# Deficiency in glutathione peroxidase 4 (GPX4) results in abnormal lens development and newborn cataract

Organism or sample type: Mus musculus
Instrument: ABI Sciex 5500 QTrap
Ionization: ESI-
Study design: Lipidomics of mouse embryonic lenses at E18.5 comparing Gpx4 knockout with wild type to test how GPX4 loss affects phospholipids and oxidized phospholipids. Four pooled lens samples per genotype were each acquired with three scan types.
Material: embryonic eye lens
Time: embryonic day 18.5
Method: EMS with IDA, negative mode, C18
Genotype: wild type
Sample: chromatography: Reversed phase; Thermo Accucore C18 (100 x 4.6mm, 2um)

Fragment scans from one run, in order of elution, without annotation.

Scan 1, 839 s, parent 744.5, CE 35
254.6	58
280.7	100
281.5	6
427.3	4
479.7	14
487.8	5
505.8	16
664.7	6
698.0	4
744.2	34

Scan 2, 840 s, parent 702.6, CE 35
254.5	50
302.4	41
438.3	24
463.8	50
518.4	28
602.6	28
642.6	50
662.6	33
682.6	27
702.6	100

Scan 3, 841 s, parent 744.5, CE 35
254.6	78
280.5	100
281.9	6
282.3	45
351.5	4
416.3	6
453.3	4
457.5	12

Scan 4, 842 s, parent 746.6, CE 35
254.6	75
464.4	49
481.9	100
502.5	38
542.5	54
550.8	35
646.5	40
686.7	43
746.6	50
746.9	67

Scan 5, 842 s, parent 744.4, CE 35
254.6	73
280.7	100
282.6	7
382.6	5
440.4	5
444.5	7
479.7	7
498.5	5
505.9	4
744.3	55

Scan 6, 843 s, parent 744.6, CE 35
254.8	63
280.5	100
281.1	8
282.7	15
308.7	15
318.5	6
457.4	5
506.0	8
704.7	5
744.2	37

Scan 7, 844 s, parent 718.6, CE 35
254.4	100
254.8	18
255.4	14
380.5	6
479.8	41
514.6	16
554.5	3
594.5	6
610.5	4
718.2	21

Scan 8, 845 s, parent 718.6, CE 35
254.6	100
390.7	3
479.8	9
514.7	2
534.5	3
618.6	6
718.5	13

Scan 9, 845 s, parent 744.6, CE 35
254.9	36
255.6	8
280.7	100
282.5	17
432.1	14
495.4	24
515.3	5

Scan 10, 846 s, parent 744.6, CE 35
254.5	69
280.6	100
282.9	8
308.8	15
409.7	5
468.5	5
479.9	27
484.5	9
604.8	5
724.7	8

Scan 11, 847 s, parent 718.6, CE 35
254.5	100
352.4	3
406.6	5
436.8	2
458.5	2
470.4	3
479.9	7
578.8	6
718.3	15
718.8	19

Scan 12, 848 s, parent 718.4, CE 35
226.7	7
254.6	100
255.4	10
388.5	5
408.3	3
447.2	4
461.6	8
479.8	22
514.6	5
718.1	20

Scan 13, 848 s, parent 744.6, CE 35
216.4	6
254.8	54
280.6	100
282.4	13
324.4	8
370.4	15
382.3	26
390.6	15
403.3	6
500.4	20

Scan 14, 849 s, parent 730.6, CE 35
254.6	100
376.7	19
402.7	27
420.2	41
473.8	46
483.6	19
491.9	80
504.8	37
544.5	27
690.9	22

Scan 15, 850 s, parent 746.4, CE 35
254.6	100
281.3	23
304.3	22
397.5	20
436.3	23
466.4	30
480.9	32
502.6	26
646.6	21
746.1	67

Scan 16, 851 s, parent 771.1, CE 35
281.5	100
406.4	34
444.5	49
498.5	58
500.5	34
504.6	38
506.8	42
526.5	77
546.5	60
771.3	60

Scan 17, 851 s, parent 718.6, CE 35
254.6	100
282.4	3
300.6	4
424.6	7
468.6	4
479.7	19
488.4	5
532.5	6
638.5	6
718.3	23

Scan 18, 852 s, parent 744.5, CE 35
254.6	46
280.7	100
282.4	9
442.2	3
473.4	7
479.6	14
505.8	9
564.6	3
578.6	4
744.2	21

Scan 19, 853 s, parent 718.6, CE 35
254.7	100
407.6	5
440.6	4
444.2	6
466.3	8
468.7	17
474.5	8
529.5	6
590.7	3

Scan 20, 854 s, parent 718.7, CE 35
254.6	100
350.4	15
386.3	5
440.4	5
444.4	12
479.7	10
494.4	7
496.4	8
580.5	11
718.8	7

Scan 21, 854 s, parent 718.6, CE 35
254.6	100
255.7	11
360.4	10
374.2	4
433.1	5
436.2	4
454.3	8
470.4	7
478.4	4
480.1	5

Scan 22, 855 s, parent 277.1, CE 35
104.3	6
140.2	6
188.4	5
192.4	100
212.4	15
216.5	20
227.9	7
228.7	14
236.3	13
256.3	54

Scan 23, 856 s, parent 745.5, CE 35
254.4	38
255.0	15
255.6	12
280.5	100
281.7	77
481.0	43
505.7	21
506.6	25
665.8	15
745.2	91

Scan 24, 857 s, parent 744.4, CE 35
254.5	43
280.5	100
281.3	14
282.9	7
419.4	5
469.0	37
487.8	10
505.9	12
703.6	9
744.2	23

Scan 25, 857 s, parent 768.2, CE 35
302.5	76
304.8	100
306.6	14
332.6	19
456.3	14
477.3	24
546.6	14
643.6	24
718.3	67

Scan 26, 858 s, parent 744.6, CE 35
254.6	27
280.6	100
282.6	10
309.7	9
380.6	14
460.4	14
479.8	9
505.7	16
520.5	12
744.2	16

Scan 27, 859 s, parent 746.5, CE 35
254.6	100
280.7	8
281.6	20
282.7	35
378.4	9
435.9	11
507.8	21
538.9	26
726.7	18
746.2	27

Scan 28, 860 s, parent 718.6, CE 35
254.7	100
312.5	3
316.4	4
442.3	16
446.3	7
479.7	20
487.1	7
491.7	3
508.4	5
618.6	3

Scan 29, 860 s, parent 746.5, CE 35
254.6	100
280.3	7
281.3	20
282.8	21
348.6	8
368.2	16
394.4	16
409.4	7
442.3	8
502.3	22

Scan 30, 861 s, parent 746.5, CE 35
254.6	100
255.5	27
280.5	34
282.8	69
310.7	23
396.6	14
480.8	22
507.8	39
510.6	19
746.4	71

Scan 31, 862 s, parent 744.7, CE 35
254.6	72
280.7	100
281.6	28
282.7	30
316.5	9
354.5	9
418.6	8
479.7	29
506.0	8
744.7	15

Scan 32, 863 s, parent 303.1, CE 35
154.3	40
154.8	2
178.8	3
196.4	100
198.4	8
216.2	3
238.4	12
256.3	8
262.4	8
282.6	3

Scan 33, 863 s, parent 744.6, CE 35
254.6	71
280.7	100
282.7	35
348.4	7
350.5	11
479.7	11
480.2	11
498.7	12
505.9	13
540.5	11

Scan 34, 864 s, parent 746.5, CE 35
254.4	60
282.8	100
402.5	16
434.2	12
444.5	12
446.5	16
462.4	32
483.8	12
536.5	12
617.7	16

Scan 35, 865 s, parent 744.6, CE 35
146.5	84
252.2	9
254.5	20
280.6	100
281.6	4
282.8	31
428.4	11
624.7	9

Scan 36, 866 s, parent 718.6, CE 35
254.5	100
282.7	6
424.3	4
452.6	4
479.8	10
486.4	4
492.4	4
514.5	6
658.7	7
718.3	29

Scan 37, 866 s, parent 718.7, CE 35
254.6	100
358.8	8
362.3	4
424.5	5
462.6	4
479.7	17
492.7	6
529.4	4
534.5	6
718.3	24

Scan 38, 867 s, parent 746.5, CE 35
254.5	100
282.6	42
316.4	14
442.4	22
480.8	12
507.8	54
562.5	12
622.7	18
630.6	10
706.9	51

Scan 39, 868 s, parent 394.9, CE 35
230.2	13
250.4	19
306.4	23
310.6	12
314.3	50
316.3	22
330.4	31
334.4	100
354.4	66
374.4	65

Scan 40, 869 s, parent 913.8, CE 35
310.5	54
363.7	63
424.6	47
461.5	64
555.6	39
587.6	39
601.8	42
813.7	40
893.7	50
913.8	100

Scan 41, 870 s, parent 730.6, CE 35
254.7	91
376.4	17
403.2	19
465.6	14
473.8	27
491.8	100
500.7	16
550.5	17
690.6	29
730.4	78

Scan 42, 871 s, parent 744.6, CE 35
254.8	78
280.6	100
282.6	29
396.7	5
426.6	6
466.2	12
479.7	9
505.9	6
540.7	22
744.6	8

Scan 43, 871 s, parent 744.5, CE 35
254.7	36
280.6	100
282.6	10
379.6	3
406.4	7
479.8	21
505.9	15
516.7	9
528.3	31
744.2	30

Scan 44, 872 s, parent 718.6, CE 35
254.6	100
281.6	14
422.6	3
479.8	16
484.5	3
494.5	3
530.5	3
554.6	4
582.8	5
718.7	22

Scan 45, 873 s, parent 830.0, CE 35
278.4	11
280.5	47
306.8	25
308.8	15
397.2	6
458.3	13
505.9	45
507.8	9
769.3	38
770.3	100

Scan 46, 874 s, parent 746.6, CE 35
254.6	100
281.7	6
282.6	25
413.2	6
462.3	5
482.3	5
507.8	8
666.6	5
726.8	6
746.9	9

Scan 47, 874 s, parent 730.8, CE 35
254.5	57
438.4	38
466.2	30
473.9	21
491.7	100
526.6	28
562.6	17
576.8	29
710.7	27
730.8	34

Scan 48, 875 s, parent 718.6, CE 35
226.6	9
254.5	100
282.6	5
299.3	9
330.4	9
358.3	16
465.3	10
534.4	4
658.5	16
718.3	31

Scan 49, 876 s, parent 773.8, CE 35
282.6	31
308.6	54
309.6	33
353.6	34
403.3	34
547.3	23
569.3	30
627.8	25
713.2	39
773.5	100

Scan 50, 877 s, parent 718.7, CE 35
254.6	100
255.5	13
310.5	8
316.3	10
474.4	16
479.8	11
490.6	10
594.6	8
638.7	9
718.3	21

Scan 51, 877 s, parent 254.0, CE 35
121.3	18
162.7	45
176.3	18
185.7	94
193.4	18
205.4	18
207.5	55
213.6	100
225.2	36
233.2	21

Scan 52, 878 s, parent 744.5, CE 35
254.6	100
280.7	83
282.8	30
304.7	33
386.4	23
397.9	20
419.5	20
434.5	27
460.4	37
494.2	40

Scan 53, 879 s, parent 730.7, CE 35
254.6	87
255.1	32
384.5	32
418.4	39
434.6	30
465.7	49
474.0	32
491.8	100
546.5	93
730.5	93

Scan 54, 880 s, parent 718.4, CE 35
254.6	100
336.2	3
438.1	3
456.4	4
479.9	16
492.7	4
718.1	4

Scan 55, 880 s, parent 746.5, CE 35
254.5	100
282.9	13
344.6	11
380.5	13
433.8	13
452.4	17
454.3	18
472.5	12
482.5	36
522.6	13

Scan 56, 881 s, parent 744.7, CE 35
254.8	35
280.7	100
281.9	7
282.7	7
308.9	7
336.4	10
460.7	8
479.7	8
516.2	8
580.5	11

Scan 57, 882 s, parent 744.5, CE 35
254.6	64
255.5	6
280.6	100
281.6	13
282.5	16
309.4	12
337.3	9
479.6	13
480.4	9
744.3	21

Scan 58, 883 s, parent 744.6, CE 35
254.7	97
280.6	100
282.7	26
374.6	21
420.5	21
466.4	21
479.5	26
604.2	23
644.7	23
744.9	40

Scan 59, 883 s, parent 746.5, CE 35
140.6	15
254.0	40
254.6	77
282.7	27
362.3	30
507.9	100
618.7	20
706.5	20
746.1	32
746.7	12

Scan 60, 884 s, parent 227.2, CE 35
120.4	9
142.3	66
143.3	6
162.4	100
166.3	7
178.3	19
182.5	19
184.6	7
186.3	33
206.4	31

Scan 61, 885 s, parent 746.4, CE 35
254.6	100
282.4	43
304.7	35
434.6	12
442.2	9
489.9	15
507.8	31
685.8	15
705.7	15
726.7	10

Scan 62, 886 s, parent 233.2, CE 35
144.3	21
164.3	25
172.6	14
185.6	11
186.6	20
188.5	35
192.4	55
193.5	15
204.5	53
212.4	100

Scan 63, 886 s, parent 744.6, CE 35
254.5	100
280.6	90
281.6	20
282.6	32
298.2	12
308.8	13
330.7	12
479.7	26
594.7	18
744.3	40

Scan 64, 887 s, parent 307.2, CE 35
134.3	20
190.5	26
226.5	25
230.7	27
240.6	36
246.4	52
260.4	32
266.3	100
278.4	20
286.5	48

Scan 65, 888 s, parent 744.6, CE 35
254.6	63
280.7	100
282.6	29
352.5	15
469.6	15
479.8	46
505.8	24
560.3	12
604.5	14
744.6	26

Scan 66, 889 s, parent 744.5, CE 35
254.6	39
280.6	100
282.8	13
306.5	13
378.5	6
407.6	5
411.4	4
445.2	6
519.4	19
520.3	4

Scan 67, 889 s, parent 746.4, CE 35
254.7	100
282.5	10
325.4	11
360.4	25
361.5	27
393.4	12
488.4	17
507.8	17
522.6	16
746.2	46

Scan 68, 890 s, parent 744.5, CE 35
254.6	61
280.7	100
282.4	7
354.7	9
479.8	17
496.7	9
505.7	9
554.6	13
744.2	39
744.7	18

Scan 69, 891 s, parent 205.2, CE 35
116.3	47
120.3	68
130.3	33
140.3	23
140.7	32
144.5	26
156.5	74
160.4	51
164.5	100
184.4	65

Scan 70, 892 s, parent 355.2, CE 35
190.4	21
206.3	31
210.4	26
230.3	58
246.4	24
250.5	63
306.6	27
308.7	28
314.5	95
334.4	100

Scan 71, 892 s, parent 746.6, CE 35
254.6	100
282.7	32
341.6	32
401.6	21
438.6	21
440.4	30
444.5	23
478.5	24
504.7	34
706.9	32

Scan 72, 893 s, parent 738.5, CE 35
352.3	53
370.4	45
428.5	63
460.4	97
474.5	58
526.4	53
552.5	92
554.7	61
698.7	100
738.8	92

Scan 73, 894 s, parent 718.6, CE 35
254.7	100
374.4	8
378.2	11
428.4	9
479.8	12
486.5	9
530.6	11
534.6	15
698.7	16
718.5	55

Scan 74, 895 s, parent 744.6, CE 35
254.4	76
280.6	100
281.6	17
398.0	18
479.8	13
480.5	11
500.6	11
570.5	14
584.6	12
744.2	51

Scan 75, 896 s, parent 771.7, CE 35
281.4	50
308.7	78
310.7	28
496.5	67
507.5	78
547.6	100
565.6	44
567.7	44
585.4	44
751.9	44

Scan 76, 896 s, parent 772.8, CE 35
280.6	29
308.8	100
316.4	30
374.4	15
461.8	17
488.5	20
524.6	14
572.5	16
608.7	17
672.6	18

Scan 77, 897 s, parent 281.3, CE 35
148.1	15
176.1	29
196.6	25
200.5	29
220.5	100
221.2	47
232.4	16
240.3	81
260.4	72
281.1	38

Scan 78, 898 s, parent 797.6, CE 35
316.6	2
330.4	1
336.4	1
411.5	1
448.8	4
569.2	5
637.9	1
747.3	2
757.8	1
797.4	100

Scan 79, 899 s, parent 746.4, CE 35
254.6	77
281.1	12
282.2	21
282.7	41
376.2	34
418.2	11
507.7	11
645.6	19
686.9	18
746.5	100

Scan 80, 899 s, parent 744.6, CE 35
254.7	43
280.7	100
282.7	16
479.7	67
506.0	15
560.6	9
638.7	9
664.5	13
724.6	8
744.5	36

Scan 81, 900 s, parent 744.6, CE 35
254.5	32
280.6	100
308.6	36
450.5	11
479.8	28
490.6	19
500.7	21
508.4	12
510.4	50
620.5	11

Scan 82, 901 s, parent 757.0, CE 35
342.5	61
452.4	65
464.4	61
472.4	57
552.4	68
636.6	93
676.6	63
716.6	66
736.8	96
756.7	100

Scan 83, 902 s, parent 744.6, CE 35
254.7	29
255.3	12
280.6	100
436.3	10
464.6	18
476.5	9
479.6	12
505.8	28
644.5	11
744.6	21

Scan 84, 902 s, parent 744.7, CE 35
254.4	21
280.6	100
324.0	11
358.5	13
391.6	16
453.5	11
500.4	11
505.8	17
540.4	19
744.6	50

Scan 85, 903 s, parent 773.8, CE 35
280.7	94
281.5	100
282.5	50
308.7	39
413.7	72
508.6	72
545.2	67
629.5	56
733.8	56
773.7	67

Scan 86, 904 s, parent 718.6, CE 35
254.7	100
305.9	6
358.4	7
406.5	10
474.4	6
479.6	7
492.4	6
494.6	6
514.4	9
718.9	12

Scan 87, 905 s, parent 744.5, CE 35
254.6	100
280.6	95
282.7	44
330.5	15
340.4	20
395.9	29
400.2	32
415.2	17
520.5	12
555.4	32

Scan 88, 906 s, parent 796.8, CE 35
332.8	55
338.4	39
350.4	36
402.7	31
450.5	40
488.4	34
592.5	55
616.7	48
656.7	55
796.9	100

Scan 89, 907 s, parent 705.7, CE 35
406.3	38
445.3	29
510.7	54
541.5	28
561.7	34
584.7	33
585.7	43
605.6	34
685.6	37
705.8	100

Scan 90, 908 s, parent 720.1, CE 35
334.4	21
468.6	18
535.6	38
599.8	30
619.7	17
639.6	31
659.8	22
679.7	17
699.7	26
719.8	100

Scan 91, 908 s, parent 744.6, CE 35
254.7	77
280.6	100
281.2	18
282.6	20
479.7	40
496.7	16
500.4	16
580.5	18
621.0	12
724.7	16

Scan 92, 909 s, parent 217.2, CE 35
126.3	7
128.3	14
148.6	13
152.4	27
155.4	23
156.4	100
170.6	9
176.2	19
196.5	55
217.3	12

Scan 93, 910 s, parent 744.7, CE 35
254.5	50
280.5	100
330.3	22
337.6	24
446.2	16
479.8	17
500.5	18
504.4	16
505.9	18
744.5	35

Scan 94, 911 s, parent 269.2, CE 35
108.3	24
164.4	37
182.3	17
184.2	15
200.4	17
208.4	18
220.3	40
228.4	89
240.4	21
248.3	100

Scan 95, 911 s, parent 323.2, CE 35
178.4	24
192.3	31
198.3	32
214.6	25
218.5	49
238.3	27
254.6	27
262.4	66
282.4	87
302.5	100

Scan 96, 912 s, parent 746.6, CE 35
254.6	100
282.8	39
302.5	37
322.7	47
336.6	32
404.4	84
452.4	34
458.3	87
566.6	66
726.5	55

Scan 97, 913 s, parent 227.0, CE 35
139.0	19
140.4	16
142.2	74
162.2	100
163.0	16
166.3	34
178.2	19
182.6	18
186.2	33
206.3	40

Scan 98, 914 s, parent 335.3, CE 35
190.4	22
210.4	32
230.2	55
246.3	25
254.5	26
270.5	26
274.4	48
294.4	64
306.5	29
314.3	100

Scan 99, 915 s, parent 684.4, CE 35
304.5	58
305.6	56
349.2	56
439.5	52
473.9	56
479.5	48
483.1	49
499.5	100
523.4	60
684.6	73

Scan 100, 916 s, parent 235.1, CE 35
128.3	12
148.4	9
150.3	17
166.3	24
170.5	20
190.3	9
194.4	41
206.4	27
214.4	100
235.2	15
